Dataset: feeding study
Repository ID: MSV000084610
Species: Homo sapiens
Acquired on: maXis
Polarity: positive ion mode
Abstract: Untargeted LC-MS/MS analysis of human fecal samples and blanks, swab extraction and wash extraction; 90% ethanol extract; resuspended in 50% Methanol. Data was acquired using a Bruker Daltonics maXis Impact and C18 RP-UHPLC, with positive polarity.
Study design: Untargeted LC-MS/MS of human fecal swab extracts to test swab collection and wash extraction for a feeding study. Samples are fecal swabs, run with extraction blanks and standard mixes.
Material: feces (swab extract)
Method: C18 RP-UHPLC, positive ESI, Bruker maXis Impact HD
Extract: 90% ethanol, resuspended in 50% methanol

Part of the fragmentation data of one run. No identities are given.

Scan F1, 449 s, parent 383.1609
MZ;height
381.149;33
255.115;71
253.098;40
251.121;36
223.089;56
209.073;63
181.078;47
139.071;56
137.091;33
137.056;33
123.079;89
123.040;100
109.099;43
99.043;43

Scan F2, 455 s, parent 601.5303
MZ;height
284.262;22
283.259;93
266.251;23
265.249;100
248.242;15
247.239;73
181.155;16
177.161;13
167.141;14
163.146;17
153.125;16
149.130;16
139.110;14
135.115;16

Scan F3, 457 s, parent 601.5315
MZ;height
329.153;22
284.261;24
283.259;94
266.253;28
265.249;100
248.242;27
247.239;91
167.141;21
163.146;24
153.125;22
149.131;33
139.109;22
135.115;23
123.040;22

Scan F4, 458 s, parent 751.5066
MZ;height
751.506;100
295.147;1
267.119;1
255.115;1
249.107;1
237.104;1
223.096;1
209.074;2
197.075;1
195.098;1
193.078;1
137.056;1
123.078;1
123.040;2

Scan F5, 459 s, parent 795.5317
MZ;height
795.531;100
793.395;1
423.193;1
341.153;1
283.109;1
271.112;1
255.116;2
251.121;1
237.105;2
209.076;1
197.074;1
193.079;2
137.053;1
123.040;2

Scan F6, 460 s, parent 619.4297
MZ;height
619.430;100
558.007;3
539.998;10
477.981;4
475.988;1
455.980;2
415.963;1
413.972;1
393.969;1
331.947;1
255.115;1
197.077;1
181.081;1
137.056;1

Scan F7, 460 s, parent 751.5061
MZ;height
751.507;100
431.185;1
385.178;1
329.154;1
271.109;1
237.109;1
223.089;1
209.074;1
197.076;1
195.098;1
181.081;1
179.065;1
137.093;1
137.057;1

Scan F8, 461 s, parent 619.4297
MZ;height
619.430;100
558.008;3
541.000;1
539.998;8
477.983;3
475.992;1
455.981;2
415.967;1
413.972;1
393.967;2
351.953;1
331.950;1
181.082;1
137.056;1

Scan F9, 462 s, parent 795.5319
MZ;height
795.532;100
793.373;2
255.115;2
237.108;2
211.092;2
209.075;3
197.075;1
195.097;2
193.082;1
181.081;2
137.055;3
123.078;2
123.040;3
113.058;2

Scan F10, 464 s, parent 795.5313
MZ;height
795.532;100
459.213;2
415.189;2
295.147;3
237.107;3
223.089;2
211.090;3
209.075;3
197.075;2
195.097;3
193.082;2
137.055;3
123.080;3
123.040;4

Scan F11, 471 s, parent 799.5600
MZ;height
797.405;7
796.533;16
727.522;7
356.261;28
355.259;100
337.251;7
255.117;7
211.092;8
209.075;8
197.076;9
193.082;7
181.082;10
137.055;14
123.041;20

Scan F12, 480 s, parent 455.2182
MZ;height
455.214;21
267.115;43
253.102;26
237.107;28
209.076;100
191.065;23
179.068;26
163.071;26
139.075;20
137.057;24
135.115;21
123.079;32
123.041;85
109.098;23

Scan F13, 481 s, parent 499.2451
MZ;height
295.148;40
267.118;54
253.102;48
237.107;56
223.093;48
209.078;80
197.075;57
193.082;56
181.082;78
179.103;51
177.085;42
137.055;52
123.078;50
123.040;100

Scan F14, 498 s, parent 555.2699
MZ;height
295.150;60
295.110;42
267.118;34
253.103;33
237.106;55
223.093;44
209.077;50
197.079;47
195.097;44
181.081;56
179.066;34
137.056;37
123.079;50
123.039;100

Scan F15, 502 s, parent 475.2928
MZ;height
419.231;5
364.174;15
363.169;80
308.110;23
307.107;93
255.118;5
252.050;13
251.045;100
197.076;5
193.083;4
181.081;4
137.057;6
123.078;4
123.041;8

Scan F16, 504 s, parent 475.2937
MZ;height
364.172;19
363.169;82
308.110;13
307.106;87
255.118;7
252.048;16
251.045;100
209.076;6
197.076;10
181.082;6
137.056;11
123.079;10
123.040;12
97.066;5

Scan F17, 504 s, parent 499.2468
MZ;height
497.273;100
295.148;26
267.119;26
255.115;36
237.107;39
209.077;26
197.075;40
195.097;37
181.083;41
179.069;23
177.087;31
137.054;32
123.080;25
123.041;64

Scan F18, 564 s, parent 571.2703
MZ;height
569.289;35
329.155;63
313.161;34
295.152;33
255.121;56
237.110;35
209.077;60
197.077;51
195.098;40
193.084;31
181.082;65
179.068;33
137.057;38
123.041;100

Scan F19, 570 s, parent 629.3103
MZ;height
369.182;27
341.155;44
329.156;100
309.132;29
267.119;32
255.119;41
253.104;29
223.093;27
209.077;46
197.080;38
181.083;37
137.056;39
123.081;35
123.042;89

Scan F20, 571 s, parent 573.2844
MZ;height
329.155;93
325.160;38
311.145;49
295.152;32
267.120;32
255.118;54
237.109;43
223.093;50
209.077;58
197.078;59
195.100;40
181.083;58
137.057;43
123.041;100

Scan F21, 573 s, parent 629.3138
MZ;height
627.494;32
341.159;36
329.155;100
311.145;39
255.120;35
237.110;45
223.092;35
209.078;42
197.077;49
195.098;32
181.083;74
179.104;32
137.057;54
123.042;65

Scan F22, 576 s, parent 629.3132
MZ;height
341.155;37
329.155;81
325.160;37
323.145;52
311.144;53
295.150;45
255.119;60
237.110;57
197.078;40
195.098;43
181.084;72
177.089;37
137.058;51
123.041;100

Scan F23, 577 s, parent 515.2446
MZ;height
283.263;33
271.114;40
267.121;43
255.119;54
237.107;49
223.094;34
209.078;51
197.077;40
195.099;53
183.063;36
181.083;61
179.068;37
137.056;42
123.042;100

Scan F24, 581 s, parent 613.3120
MZ;height
341.158;49
329.156;73
323.143;42
311.146;43
309.131;45
295.152;49
267.121;44
237.108;81
209.078;52
195.099;62
193.083;44
181.083;81
137.058;64
123.041;100

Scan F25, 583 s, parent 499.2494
MZ;height
499.255;42
267.123;42
255.121;62
237.109;66
235.129;38
223.094;41
209.077;55
197.077;48
195.098;77
181.084;65
179.068;37
137.057;35
123.080;53
123.041;100

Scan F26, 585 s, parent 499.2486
MZ;height
267.119;29
255.118;64
251.126;37
237.108;51
235.130;31
223.093;34
209.077;29
197.078;39
195.099;37
193.085;33
181.083;63
137.058;33
123.079;29
123.042;100

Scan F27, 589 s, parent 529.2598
MZ;height
529.267;37
527.275;37
283.114;42
267.120;62
255.121;44
251.127;38
237.111;38
209.078;82
197.079;49
195.098;57
181.083;70
179.069;47
137.057;42
123.042;100

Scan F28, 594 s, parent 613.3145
MZ;height
329.157;70
313.161;40
311.145;38
309.165;39
295.148;44
255.122;40
209.078;64
197.077;44
195.098;42
193.083;38
181.083;86
137.058;58
123.080;35
123.041;100

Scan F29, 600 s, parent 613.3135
MZ;height
341.155;53
329.156;100
311.147;44
309.127;41
295.149;49
255.120;60
237.110;57
209.078;55
197.077;51
195.100;58
193.083;55
181.083;85
137.057;65
123.041;92

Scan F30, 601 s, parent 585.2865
MZ;height
329.156;100
323.145;38
311.146;51
267.120;55
237.109;48
223.094;65
209.078;98
197.079;70
195.100;53
183.063;38
181.084;63
137.058;63
123.082;42
123.042;80
